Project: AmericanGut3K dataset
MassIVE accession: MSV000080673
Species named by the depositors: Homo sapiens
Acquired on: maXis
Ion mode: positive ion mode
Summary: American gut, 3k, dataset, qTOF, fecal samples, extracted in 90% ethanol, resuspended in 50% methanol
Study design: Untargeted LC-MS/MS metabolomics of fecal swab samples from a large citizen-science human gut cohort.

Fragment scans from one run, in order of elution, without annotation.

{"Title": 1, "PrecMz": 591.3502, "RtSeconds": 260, "ions": {"91.0539": 52,"191.0833": 65,"202.0549": 37,"204.0939": 46,"233.1341": 141,"234.1370": 38,"277.2183": 31,"278.1590": 64,"278.1900": 1000,"279.1919": 194,"280.1970": 53}}

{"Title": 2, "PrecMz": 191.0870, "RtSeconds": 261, "ions": {"100.9919": 31,"139.9848": 30,"150.0993": 23,"155.9693": 36,"165.0739": 42,"167.9729": 42,"178.0798": 28,"189.0697": 104,"191.0863": 1000}}

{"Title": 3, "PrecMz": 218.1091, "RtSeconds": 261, "ions": {"80.9448": 175,"82.0247": 175,"114.9777": 147,"132.0056": 109,"136.9261": 123,"153.0220": 133,"161.0347": 85,"177.9294": 109,"179.0013": 137,"194.9430": 90,"202.0746": 360,"212.9506": 95,"215.0886": 104,"216.0719": 152,"218.1072": 1000}}

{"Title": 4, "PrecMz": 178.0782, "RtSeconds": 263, "ions": {"84.9998": 89,"91.0558": 89,"97.9914": 60,"117.0705": 62,"119.0355": 74,"119.0525": 184,"120.0548": 69,"121.0572": 99,"149.0143": 55,"174.9827": 69,"178.0789": 1000}}

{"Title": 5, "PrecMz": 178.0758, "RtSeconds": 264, "ions": {"84.9593": 147,"85.9632": 97,"91.0554": 97,"97.9926": 134,"110.0094": 180,"111.8605": 74,"119.0493": 558,"152.0693": 161,"154.9367": 106,"158.9892": 101,"164.0410": 180,"176.0668": 83,"178.0787": 1000}}

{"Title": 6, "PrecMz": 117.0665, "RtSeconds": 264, "ions": {"91.0537": 272,"115.0522": 221,"117.0695": 1000}}

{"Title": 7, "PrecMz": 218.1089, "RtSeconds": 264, "ions": {"80.9446": 132,"154.9390": 99,"163.0711": 99,"166.9505": 264,"176.9438": 115,"183.9492": 181,"202.0790": 313,"203.0905": 242,"212.8546": 132,"215.0831": 126,"218.1075": 1000}}

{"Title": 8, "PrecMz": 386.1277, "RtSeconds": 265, "ions": {"114.0629": 66,"149.0959": 53,"155.1075": 80,"183.0494": 64,"225.0710": 51,"229.1069": 186,"230.1184": 212,"233.1340": 55,"287.8577": 66,"300.9955": 53,"307.0369": 55,"337.0622": 62,"344.0001": 55,"356.1242": 58,"359.3633": 55,"367.0316": 62,"371.2246": 93,"386.1308": 1000}}

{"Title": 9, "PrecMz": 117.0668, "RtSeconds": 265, "ions": {"76.9294": 170,"91.0582": 349,"93.0394": 311,"97.0074": 264,"115.0542": 585,"117.0697": 1000}}

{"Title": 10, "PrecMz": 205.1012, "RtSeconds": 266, "ions": {"103.0377": 61,"134.0147": 57,"137.0000": 69,"151.9988": 57,"162.0954": 108,"163.0002": 69,"169.0569": 52,"171.9835": 81,"176.0807": 71,"181.9467": 59,"190.0793": 135,"199.9946": 61,"200.0613": 57,"202.0771": 54,"203.0877": 307,"205.1023": 1000}}

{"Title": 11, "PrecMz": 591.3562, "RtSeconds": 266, "ions": {"117.0682": 38,"191.0834": 30,"202.0782": 37,"218.1054": 64,"233.1355": 175,"234.1355": 40,"278.1913": 1000,"279.1949": 135,"437.8040": 32}}

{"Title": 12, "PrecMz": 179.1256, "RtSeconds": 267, "ions": {"90.9695": 1000,"107.0850": 423,"120.0542": 481,"137.0743": 519,"172.9477": 462,"177.0710": 519,"179.1223": 692}}

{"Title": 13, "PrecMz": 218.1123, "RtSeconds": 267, "ions": {"87.0438": 309,"137.9672": 289,"155.9707": 237,"158.0101": 217,"161.0977": 227,"163.1131": 227,"173.0497": 258,"177.0181": 258,"189.0025": 227,"193.0284": 268,"195.9458": 351,"196.9389": 309,"199.1620": 217,"199.9464": 299,"202.0784": 1000,"203.0894": 928,"212.9507": 217}}

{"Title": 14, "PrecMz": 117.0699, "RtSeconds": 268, "ions": {"115.0571": 229,"117.0697": 1000}}

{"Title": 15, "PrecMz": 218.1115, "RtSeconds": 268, "ions": {"84.9619": 70,"87.0424": 90,"124.0355": 78,"136.9319": 81,"140.0652": 58,"159.0038": 75,"159.0960": 78,"166.0947": 101,"191.1425": 101,"202.0772": 67,"203.0854": 267,"204.0861": 96,"209.0712": 87,"212.8732": 87,"213.0677": 90,"215.0892": 64,"216.0964": 61,"218.1091": 1000}}

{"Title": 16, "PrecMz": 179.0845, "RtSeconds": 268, "ions": {"97.0745": 48,"103.0279": 63,"119.0480": 100,"126.9712": 75,"137.9767": 83,"172.9549": 40,"179.0857": 1000}}

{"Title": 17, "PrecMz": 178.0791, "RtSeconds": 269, "ions": {"114.0898": 62,"116.9965": 45,"117.9367": 53,"119.0277": 77,"119.0478": 244,"120.0548": 65,"151.0323": 72,"152.0685": 74,"155.9716": 55,"175.0544": 77,"176.0626": 74,"178.0788": 1000}}

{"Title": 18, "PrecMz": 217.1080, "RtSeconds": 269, "ions": {"135.1160": 51,"176.1049": 54,"177.0161": 66,"191.0884": 99,"194.9461": 126,"194.9903": 142,"195.0307": 84,"202.0793": 262,"203.0861": 187,"214.0724": 66,"215.0858": 166,"217.1057": 1000}}

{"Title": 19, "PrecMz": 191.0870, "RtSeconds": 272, "ions": {"113.0341": 34,"147.0897": 37,"149.9711": 60,"155.9771": 29,"167.9828": 66,"168.9469": 68,"176.0379": 38,"189.0700": 130,"191.0853": 1000}}

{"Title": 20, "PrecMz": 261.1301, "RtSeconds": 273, "ions": {"102.9716": 61,"139.0939": 52,"142.9478": 58,"143.9811": 93,"156.0675": 139,"177.0046": 96,"179.0180": 55,"182.9815": 70,"205.0499": 58,"219.9605": 61,"223.0457": 55,"243.0954": 55,"245.1739": 72,"259.1545": 49,"261.1276": 1000}}

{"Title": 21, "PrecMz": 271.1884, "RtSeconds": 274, "ions": {"101.9766": 86,"118.9933": 89,"123.1175": 62,"140.1083": 71,"142.1297": 68,"165.9699": 107,"166.8985": 50,"170.8991": 53,"187.0219": 92,"218.0514": 83,"235.1378": 89,"267.1074": 56,"271.1868": 1000}}

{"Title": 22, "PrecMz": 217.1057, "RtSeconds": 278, "ions": {"95.0510": 58,"134.0521": 84,"139.0387": 58,"151.9414": 99,"160.0847": 61,"174.9518": 53,"177.0916": 46,"199.1329": 94,"199.1765": 99,"217.1046": 1000}}

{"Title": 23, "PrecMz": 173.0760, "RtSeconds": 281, "ions": {"84.0506": 212,"100.0724": 283,"102.0669": 323,"122.0193": 273,"130.0587": 1000,"131.0277": 343,"131.9301": 273,"132.9004": 172,"133.9273": 293,"149.9604": 283,"157.9838": 303}}

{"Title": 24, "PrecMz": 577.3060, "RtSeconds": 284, "ions": {"167.1863": 47,"191.0877": 116,"205.1011": 66,"233.1307": 258,"234.1363": 93,"263.8028": 54,"278.1900": 1000,"279.1946": 254,"300.1243": 48,"322.1062": 78,"337.0801": 68,"384.3944": 70,"392.0521": 48,"426.9680": 52,"437.2036": 50,"490.7763": 60,"535.0615": 52,"565.0153": 64}}

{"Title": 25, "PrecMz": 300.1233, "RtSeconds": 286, "ions": {"184.1135": 121,"212.1076": 95,"268.0970": 1000,"269.0999": 197,"286.1095": 59,"300.1245": 43}}

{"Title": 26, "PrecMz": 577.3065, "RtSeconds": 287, "ions": {"197.0950": 68,"205.0142": 68,"233.1334": 137,"234.1380": 77,"268.1002": 60,"278.1479": 58,"278.1882": 1000,"279.1933": 184,"290.0838": 82,"298.7831": 60,"322.0982": 82,"349.9453": 74,"371.4363": 77,"421.0482": 60,"427.0087": 63,"429.7517": 63,"462.0708": 77,"523.0600": 79}}

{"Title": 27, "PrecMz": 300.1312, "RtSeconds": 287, "ions": {"184.1118": 291,"212.1121": 68,"268.0453": 30,"268.0972": 1000,"269.0952": 103,"286.1047": 72}}

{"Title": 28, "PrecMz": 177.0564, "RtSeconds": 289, "ions": {"88.0459": 198,"91.0531": 535,"97.9907": 241,"111.0358": 164,"119.0501": 1000,"130.0816": 172,"134.0403": 224,"134.8862": 181,"135.0076": 155,"149.0224": 655,"153.9951": 336,"159.0042": 233}}

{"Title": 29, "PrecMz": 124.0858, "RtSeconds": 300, "ions": {"115.9650": 52,"124.0859": 1000}}

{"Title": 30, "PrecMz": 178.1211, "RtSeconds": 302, "ions": {"91.0530": 26,"101.0019": 36,"119.0473": 130,"137.0852": 46,"159.0049": 42,"178.1234": 1000}}
